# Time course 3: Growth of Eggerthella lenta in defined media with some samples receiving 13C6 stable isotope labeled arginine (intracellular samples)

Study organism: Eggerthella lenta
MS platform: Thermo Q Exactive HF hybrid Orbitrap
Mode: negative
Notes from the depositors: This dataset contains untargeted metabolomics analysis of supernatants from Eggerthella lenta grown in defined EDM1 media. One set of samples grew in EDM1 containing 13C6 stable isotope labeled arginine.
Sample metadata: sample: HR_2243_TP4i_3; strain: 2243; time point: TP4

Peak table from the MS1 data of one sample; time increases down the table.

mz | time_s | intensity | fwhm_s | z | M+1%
366.8576 | 124 | 8.9e4 | 46 | - | -
60.9752 | 124 | 5.9e4 | 8 | - | -
269.9069 | 124 | 5.8e4 | 7 | - | -
222.8302 | 124 | 5.7e4 | 8 | - | -
311.8575 | 124 | 5.0e4 | 7 | - | -
273.8837 | 124 | 4.4e4 | 6 | - | -
379.8658 | 124 | 2.9e4 | 10 | - | -
355.8503 | 124 | 2.8e4 | 19 | - | -
263.9197 | 124 | 2.8e4 | 13 | - | -
245.8264 | 124 | 2.8e4 | 6 | - | -
178.9160 | 124 | 2.7e4 | 10 | - | -
234.8561 | 124 | 2.6e4 | 10 | - | -
278.8650 | 124 | 2.5e4 | 5 | - | -
101.9519 | 124 | 2.2e4 | 9 | - | -
165.9293 | 124 | 2.1e4 | 8 | - | -
216.8196 | 124 | 2.0e4 | 13 | - | -
296.8920 | 124 | 2.0e4 | 9 | - | -
138.0197 | 124 | 1.9e4 | 57 | - | -
161.0457 | 124 | 1.7e4 | 46 | - | -
230.1220 | 124 | 1.6e4 | 13 | - | -
239.8340 | 124 | 1.5e4 | 5 | - | -
193.9108 | 125 | 1.3e5 | 7 | - | -
252.9164 | 125 | 8.4e4 | 10 | - | -
249.8489 | 125 | 8.1e4 | 7 | - | -
63.9926 | 125 | 5.8e4 | 5 | - | -
60.9762 | 125 | 5.4e4 | 8 | - | -
197.8081 | 125 | 5.1e4 | 13 | - | -
218.0492 | 125 | 5.0e4 | 6 | - | -
204.9322 | 125 | 4.8e4 | 10 | - | -
129.9758 | 125 | 4.2e4 | 26 | - | -
231.9428 | 125 | 3.9e4 | 7 | - | -
222.9136 | 125 | 3.7e4 | 10 | - | -
158.0282 | 125 | 3.5e4 | 10 | - | -
315.9307 | 125 | 2.4e4 | 7 | - | -
303.8869 | 125 | 2.4e4 | 4 | - | -
124.9840 | 125 | 2.3e4 | 8 | - | -
165.0405 | 125 | 2.2e4 | 5 | - | -
117.0218 | 125 | 2.1e4 | 7 | - | -
61.4750 | 125 | 1.9e4 | 6 | - | -
250.9201 | 125 | 1.8e4 | 13 | - | -
98.9393 | 125 | 1.7e4 | 13 | - | -
374.8382 | 125 | 1.6e4 | 10 | - | -
501.7825 | 125 | 1.6e4 | 13 | - | -
232.7642 | 125 | 1.5e4 | 12 | - | -
60.4761 | 125 | 1.8e5 | 7 | - | -
149.9128 | 125 | 1.7e5 | 7 | - | -
122.8941 | 125 | 1.5e5 | 11 | - | -
383.8478 | 125 | 8.0e4 | 8 | - | -
161.9137 | 125 | 6.1e4 | 8 | - | -
370.8393 | 125 | 6.0e4 | 9 | - | -
182.9194 | 125 | 5.6e4 | 11 | - | -
265.9121 | 125 | 5.6e4 | 7 | - | -
276.8680 | 125 | 5.4e4 | 5 | - | -
162.9400 | 125 | 5.3e4 | 8 | - | -
251.8462 | 125 | 4.8e4 | 7 | - | -
259.8777 | 125 | 4.8e4 | 7 | - | -
166.8918 | 125 | 3.8e4 | 10 | - | -
385.8482 | 125 | 3.6e4 | 6 | - | -
319.8892 | 125 | 3.6e4 | 8 | - | -
245.9664 | 125 | 2.9e4 | 7 | - | -
246.9277 | 125 | 2.8e4 | 10 | - | -
194.9058 | 125 | 2.1e4 | 7 | - | -
135.9186 | 125 | 2.0e4 | 8 | - | -
60.7251 | 125 | 1.5e4 | 7 | - | -
292.8965 | 126 | 1.9e5 | 10 | - | -
226.9092 | 126 | 1.8e5 | 13 | - | -
241.8268 | 126 | 1.7e5 | 7 | - | -
241.8878 | 126 | 1.6e5 | 5 | - | -
241.8846 | 126 | 1.4e5 | 8 | 1 | 17
336.8794 | 126 | 1.1e5 | 5 | - | -
246.8956 | 126 | 9.7e4 | 8 | - | -
282.8413 | 126 | 7.3e4 | 11 | - | -
209.9189 | 126 | 6.7e4 | 10 | - | -
214.9391 | 126 | 6.5e4 | 10 | - | -
180.9191 | 126 | 6.4e4 | 11 | - | -
91.0201 | 126 | 5.7e4 | 11 | - | -
247.8992 | 126 | 5.6e4 | 8 | - | -
284.8382 | 126 | 5.4e4 | 10 | - | -
372.8398 | 126 | 4.7e4 | 8 | - | -
286.8969 | 126 | 4.5e4 | 7 | - | -
316.9095 | 126 | 4.1e4 | 12 | - | -
294.8966 | 126 | 4.0e4 | 11 | - | -
180.0337 | 126 | 3.3e4 | 8 | - | -
204.0668 | 126 | 2.8e4 | 11 | - | -
221.8746 | 126 | 2.7e4 | 10 | - | -
183.8982 | 126 | 2.7e4 | 10 | - | -
365.8495 | 126 | 2.6e4 | 10 | - | -
245.8222 | 126 | 2.6e4 | 6 | - | -
242.9620 | 126 | 2.5e4 | 7 | - | -
61.4742 | 126 | 2.5e4 | 8 | - | -
192.9329 | 126 | 2.0e4 | 5 | - | -
199.9020 | 126 | 1.7e4 | 6 | - | -
165.0749 | 126 | 1.6e4 | 5 | - | -
341.8363 | 127 | 7.2e4 | 8 | - | -
213.8836 | 127 | 7.1e4 | 16 | - | -
228.9046 | 127 | 6.6e4 | 14 | - | -
214.9359 | 127 | 5.9e4 | 9 | - | -
215.8687 | 127 | 5.6e4 | 88 | - | -
249.9223 | 127 | 5.3e4 | 8 | - | -
188.8948 | 127 | 4.4e4 | 13 | - | -
368.8579 | 127 | 4.1e4 | 8 | - | -
205.9233 | 127 | 3.9e4 | 9 | - | -
199.8052 | 127 | 3.6e4 | 5 | - | -
232.8590 | 127 | 3.4e4 | 10 | - | -
246.8644 | 127 | 2.5e4 | 10 | - | -
206.9218 | 127 | 2.5e4 | 8 | - | -
314.8177 | 127 | 2.4e4 | 7 | - | -
219.9301 | 127 | 2.2e4 | 11 | - | -
343.8371 | 127 | 2.1e4 | 7 | - | -
202.0908 | 127 | 2.0e4 | 14 | - | -
165.9089 | 127 | 2.0e4 | 10 | - | -
213.0731 | 127 | 1.8e4 | 9 | - | -
353.8492 | 127 | 3.5e4 | 26 | - | -
237.8864 | 127 | 2.4e4 | 10 | - | -
376.8356 | 127 | 1.5e4 | 5 | - | -
190.9754 | 128 | 2.8e4 | 10 | - | -
214.8205 | 129 | 5.2e4 | 10 | - | -
214.8924 | 130 | 2.8e4 | 4 | - | -
189.0882 | 130 | 2.7e4 | 7 | - | -
292.8703 | 130 | 2.0e4 | 24 | - | -
190.9383 | 130 | 1.9e4 | 7 | - | -
290.8540 | 130 | 1.8e4 | 31 | - | -
302.8987 | 130 | 1.6e4 | 9 | - | -
212.9994 | 130 | 1.5e4 | 11 | - | -
403.8316 | 130 | 1.7e4 | 13 | - | -
187.9099 | 131 | 1.5e4 | 8 | - | -
216.1065 | 131 | 1.4e4 | 13 | - | -
153.9001 | 132 | 3.6e4 | 29 | - | -
354.0320 | 132 | 1.6e4 | 35 | - | -
187.8156 | 132 | 1.4e4 | 5 | - | -
484.7909 | 133 | 1.5e4 | 8 | - | -
220.8732 | 133 | 1.5e4 | 9 | - | -
255.9899 | 133 | 2.3e4 | 7 | - | -
188.9494 | 133 | 1.5e4 | 4 | - | -
122.0248 | 133 | 1.5e4 | 27 | - | -
141.8681 | 134 | 1.3e5 | 118 | - | -
197.8899 | 135 | 1.5e5 | 39 | - | -
261.8927 | 135 | 3.2e4 | 40 | - | -
326.0370 | 135 | 2.7e4 | 12 | - | -
340.8366 | 135 | 2.7e4 | 94 | - | -
91.0002 | 135 | 1.7e4 | 14 | - | -
360.8815 | 135 | 1.7e4 | 10 | - | -
317.8306 | 136 | 4.2e4 | 33 | - | -
343.0220 | 136 | 3.2e4 | 8 | - | -
212.0169 | 136 | 2.3e4 | 12 | - | -
231.8658 | 136 | 2.2e4 | 31 | - | -
340.8544 | 136 | 2.0e4 | 7 | - | -
187.8132 | 136 | 1.7e4 | 16 | - | -
199.0284 | 136 | 1.5e4 | 5 | - | -
214.9352 | 136 | 1.4e4 | 6 | - | -
275.8799 | 137 | 3.4e4 | 27 | - | -
277.8769 | 137 | 1.5e4 | 27 | - | -
190.8784 | 138 | 2.6e4 | 12 | - | -
348.8596 | 138 | 2.4e4 | 29 | - | -
146.9060 | 138 | 2.4e4 | 26 | - | -
349.8675 | 139 | 8.1e4 | 72 | 1 | 17
170.8710 | 139 | 5.6e4 | 40 | - | -
126.8810 | 139 | 3.0e4 | 35 | - | -
281.9493 | 139 | 1.5e4 | 20 | - | -
182.8966 | 140 | 3.7e4 | 37 | - | -
229.8744 | 140 | 2.9e4 | 26 | - | -
227.8946 | 140 | 2.0e4 | 9 | - | -
248.8873 | 140 | 1.4e4 | 32 | - | -
145.0700 | 140 | 1.4e4 | 46 | - | -
203.0928 | 140 | 1.4e4 | 18 | - | -
169.0177 | 141 | 2.1e5 | 6 | - | -
173.9263 | 141 | 1.4e5 | 104 | - | -
112.0171 | 141 | 1.0e5 | 5 | - | -
136.9098 | 141 | 6.0e4 | 35 | - | -
82.9542 | 141 | 4.4e4 | 9 | - | -
260.9464 | 141 | 3.2e4 | 5 | - | -
208.9187 | 141 | 2.8e4 | 7 | - | -
183.0334 | 141 | 2.5e4 | 12 | - | -
212.9453 | 141 | 2.4e4 | 6 | - | -
210.9164 | 141 | 2.2e4 | 7 | - | -
251.9482 | 141 | 2.1e4 | 5 | - | -
100.9462 | 141 | 2.1e4 | 22 | - | -
138.9069 | 141 | 1.9e4 | 68 | - | -
452.8635 | 141 | 1.8e4 | 4 | - | -
146.9967 | 141 | 1.6e4 | 5 | - | -
92.9201 | 141 | 1.6e4 | 40 | - | -
256.9505 | 141 | 8.7e4 | 6 | - | -
297.9538 | 141 | 7.6e4 | 6 | - | -
258.9508 | 141 | 6.7e4 | 6 | - | -
129.9363 | 141 | 3.1e4 | 27 | - | -
174.0157 | 141 | 2.6e4 | 7 | - | -
190.9385 | 141 | 2.1e4 | 17 | - | -
179.0075 | 141 | 2.0e4 | 6 | - | -
112.9904 | 141 | 1.8e4 | 6 | - | -
110.6910 | 141 | 1.6e4 | 5 | - | -
334.8639 | 141 | 1.5e4 | 45 | - | -
173.0821 | 141 | 1.5e4 | 17 | - | -
335.8622 | 141 | 1.5e4 | 11 | - | -
214.8860 | 141 | 1.4e4 | 4 | - | -
326.9036 | 141 | 1.4e4 | 8 | - | -
111.0259 | 142 | 4.3e4 | 5 | - | -
112.9628 | 143 | 3.1e4 | 12 | - | -
148.9427 | 143 | 1.8e4 | 45 | - | -
184.8899 | 143 | 1.6e4 | 16 | - | -
217.8780 | 143 | 1.4e4 | 66 | - | -
